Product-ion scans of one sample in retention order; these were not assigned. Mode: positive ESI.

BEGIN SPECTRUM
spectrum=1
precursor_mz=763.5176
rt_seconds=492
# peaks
763.518|100.0
END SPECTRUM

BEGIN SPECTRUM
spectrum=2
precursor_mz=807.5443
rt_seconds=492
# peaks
200.950|0.5
226.951|0.9
284.265|0.5
774.981|0.6
807.544|100.0
END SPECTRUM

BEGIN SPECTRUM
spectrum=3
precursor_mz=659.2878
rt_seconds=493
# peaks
90.976|7.2
158.963|5.2
200.952|26.7
560.354|5.8
626.403|9.1
656.457|7.9
657.411|9.4
659.291|100.0
END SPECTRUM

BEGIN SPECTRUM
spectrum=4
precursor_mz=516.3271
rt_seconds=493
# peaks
309.279|3.5
310.282|0.9
516.326|100.0
END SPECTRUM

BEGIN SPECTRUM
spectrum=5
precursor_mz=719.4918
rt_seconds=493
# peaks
719.491|100.0
END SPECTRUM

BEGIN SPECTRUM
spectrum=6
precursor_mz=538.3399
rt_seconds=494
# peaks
64.979|1.3
200.953|10.2
226.951|1.5
283.263|1.6
309.276|1.5
310.280|1.1
336.931|1.2
538.339|100.0
END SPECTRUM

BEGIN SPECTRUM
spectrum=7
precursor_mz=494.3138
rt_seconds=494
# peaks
309.280|3.8
310.282|0.6
494.313|100.0
END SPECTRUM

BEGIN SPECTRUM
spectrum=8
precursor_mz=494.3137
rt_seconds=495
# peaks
90.976|0.7
158.964|0.6
309.279|2.5
310.282|0.6
494.314|100.0
END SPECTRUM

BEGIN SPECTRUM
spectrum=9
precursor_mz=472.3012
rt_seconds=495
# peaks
200.950|1.7
216.921|0.8
309.280|9.5
310.280|1.8
472.300|100.0
END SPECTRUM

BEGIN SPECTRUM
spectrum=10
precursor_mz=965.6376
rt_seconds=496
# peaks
158.966|1.0
226.951|2.1
309.276|0.9
310.283|0.6
352.926|0.6
420.912|0.6
488.867|0.6
963.588|0.6
965.638|100.0
END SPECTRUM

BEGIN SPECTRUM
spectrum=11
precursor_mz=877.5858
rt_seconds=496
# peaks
877.586|100.0
END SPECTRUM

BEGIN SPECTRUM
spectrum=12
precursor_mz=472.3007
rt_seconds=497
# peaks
80.947|12.3
200.951|21.0
309.283|7.9
472.298|100.0
END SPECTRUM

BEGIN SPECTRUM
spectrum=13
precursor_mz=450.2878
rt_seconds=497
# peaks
447.288|31.4
450.285|100.0
END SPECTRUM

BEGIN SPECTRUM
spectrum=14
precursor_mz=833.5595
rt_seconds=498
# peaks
833.560|100.0
END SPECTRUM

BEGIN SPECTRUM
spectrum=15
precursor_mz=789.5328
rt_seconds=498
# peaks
789.533|100.0
END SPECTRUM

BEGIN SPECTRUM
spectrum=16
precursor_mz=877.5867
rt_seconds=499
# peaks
200.952|1.1
310.282|0.5
789.524|0.6
790.547|0.5
875.613|0.5
876.057|0.9
877.585|100.0
END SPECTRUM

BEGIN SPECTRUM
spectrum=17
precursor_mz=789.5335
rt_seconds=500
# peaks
789.534|100.0
END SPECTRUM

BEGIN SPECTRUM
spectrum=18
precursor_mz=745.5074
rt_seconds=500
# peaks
745.507|100.0
END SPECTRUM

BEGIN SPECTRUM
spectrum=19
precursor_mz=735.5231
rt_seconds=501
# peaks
309.280|2.9
735.523|100.0
END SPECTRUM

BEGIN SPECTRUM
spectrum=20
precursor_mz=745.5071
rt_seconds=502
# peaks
200.952|0.7
336.930|0.5
743.464|0.6
743.967|0.6
745.507|100.0
END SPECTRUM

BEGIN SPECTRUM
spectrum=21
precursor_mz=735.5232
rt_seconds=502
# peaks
133.086|0.8
200.951|1.0
226.951|0.5
307.262|1.2
309.281|1.8
732.483|1.3
733.480|1.0
733.959|0.6
735.523|100.0
END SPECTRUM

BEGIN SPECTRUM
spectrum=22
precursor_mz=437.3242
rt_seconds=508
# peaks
435.308|32.3
437.323|100.0
END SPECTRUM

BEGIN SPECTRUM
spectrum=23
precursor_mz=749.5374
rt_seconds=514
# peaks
158.963|0.6
180.106|0.7
200.954|0.8
216.923|1.1
226.951|2.8
352.901|0.9
362.924|0.6
410.869|0.6
488.877|0.7
716.473|0.8
746.501|1.2
746.978|0.7
747.498|1.2
749.538|100.0
END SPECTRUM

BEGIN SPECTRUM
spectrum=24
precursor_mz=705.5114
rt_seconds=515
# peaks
158.965|1.1
200.950|0.9
226.952|3.1
393.295|0.5
671.422|0.8
680.766|0.5
705.513|100.0
END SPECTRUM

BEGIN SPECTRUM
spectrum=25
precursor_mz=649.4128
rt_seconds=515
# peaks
158.964|7.0
200.951|3.4
226.952|4.4
615.423|15.2
616.420|5.0
645.906|4.2
646.461|6.4
647.457|4.8
649.412|100.0
END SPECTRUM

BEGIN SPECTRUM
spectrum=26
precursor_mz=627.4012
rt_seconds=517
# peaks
158.965|5.1
216.924|12.9
226.952|18.6
542.010|11.1
624.033|63.1
624.393|4.9
624.897|6.6
625.035|13.7
625.312|5.7
627.400|100.0
END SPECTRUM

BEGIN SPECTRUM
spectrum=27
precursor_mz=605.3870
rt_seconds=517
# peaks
90.977|1.5
158.965|1.5
200.951|8.0
216.926|0.9
226.954|1.6
311.290|2.4
601.878|1.0
602.388|1.3
605.386|100.0
END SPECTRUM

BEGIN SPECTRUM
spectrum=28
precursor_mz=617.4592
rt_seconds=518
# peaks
90.978|0.6
186.966|0.6
226.953|0.5
269.938|0.5
274.935|0.9
289.944|0.8
291.939|0.7
331.955|1.6
351.956|0.9
353.957|0.9
373.961|0.6
393.971|2.4
413.971|1.5
415.975|0.9
455.985|2.2
457.980|0.8
475.993|3.1
477.989|4.1
540.005|12.0
541.009|0.6
558.013|4.1
583.372|7.8
583.874|3.9
584.377|1.7
584.880|0.6
614.383|0.6
617.459|100.0
END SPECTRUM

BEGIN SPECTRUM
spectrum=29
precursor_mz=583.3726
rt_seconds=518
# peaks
158.967|0.7
200.951|1.0
311.295|2.3
558.019|0.5
581.371|0.7
583.373|100.0
END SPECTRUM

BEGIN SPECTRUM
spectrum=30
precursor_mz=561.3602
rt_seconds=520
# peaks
90.978|1.1
184.890|0.9
311.298|1.7
558.681|0.9
559.129|1.4
559.414|0.8
559.517|2.5
561.360|100.0
END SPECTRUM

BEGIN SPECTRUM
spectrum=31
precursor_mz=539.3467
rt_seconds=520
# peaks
200.952|4.2
282.278|0.9
311.294|3.8
312.297|1.3
539.347|100.0
END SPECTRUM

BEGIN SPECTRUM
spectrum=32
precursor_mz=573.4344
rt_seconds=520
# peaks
539.345|50.1
539.847|29.0
540.350|15.6
540.848|4.3
573.433|100.0
END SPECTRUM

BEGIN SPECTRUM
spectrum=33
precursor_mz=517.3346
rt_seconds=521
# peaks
184.891|1.0
311.294|2.2
312.300|1.5
517.333|100.0
END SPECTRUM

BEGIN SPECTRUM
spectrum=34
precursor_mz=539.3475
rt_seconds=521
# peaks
80.946|1.3
128.953|1.5
200.952|19.3
216.925|2.0
256.265|1.6
311.294|2.3
539.346|100.0
END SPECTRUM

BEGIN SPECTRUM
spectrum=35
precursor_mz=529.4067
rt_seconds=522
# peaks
190.920|3.4
200.951|17.6
311.294|4.6
495.328|5.7
495.831|5.8
529.407|100.0
END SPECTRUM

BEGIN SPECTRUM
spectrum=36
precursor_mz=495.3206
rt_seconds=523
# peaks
90.978|0.9
158.965|2.2
184.888|1.2
226.951|2.8
311.300|3.4
312.299|1.3
493.235|0.8
495.320|100.0
END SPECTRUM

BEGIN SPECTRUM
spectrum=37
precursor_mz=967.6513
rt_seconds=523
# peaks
90.977|0.7
158.962|1.2
200.950|1.4
226.949|4.6
352.909|1.4
488.887|1.0
556.856|0.6
624.866|0.9
964.612|0.6
965.616|1.5
967.651|100.0
END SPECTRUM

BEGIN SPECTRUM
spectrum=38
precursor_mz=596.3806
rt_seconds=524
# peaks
190.922|6.7
200.952|23.2
226.951|10.8
258.909|5.7
312.328|6.3
596.381|100.0
END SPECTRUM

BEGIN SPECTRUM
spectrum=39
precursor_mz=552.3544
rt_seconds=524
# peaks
337.312|1.1
550.628|3.5
552.354|100.0
END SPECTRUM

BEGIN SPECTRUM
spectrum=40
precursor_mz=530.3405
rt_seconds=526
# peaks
90.976|1.4
184.890|0.6
190.922|0.7
200.951|3.1
337.307|1.0
338.313|0.9
530.341|100.0
END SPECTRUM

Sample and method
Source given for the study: Marine Sediment
Instrument: impact
Run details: extract: 50% methanol; method: C18 RP-UHPLC, positive mode, Bruker maXis Impact; material: marine reef sediment
Data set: SEED Sediment Samples Dec 2018
Tags: Marine Sediment, Reef, Soil
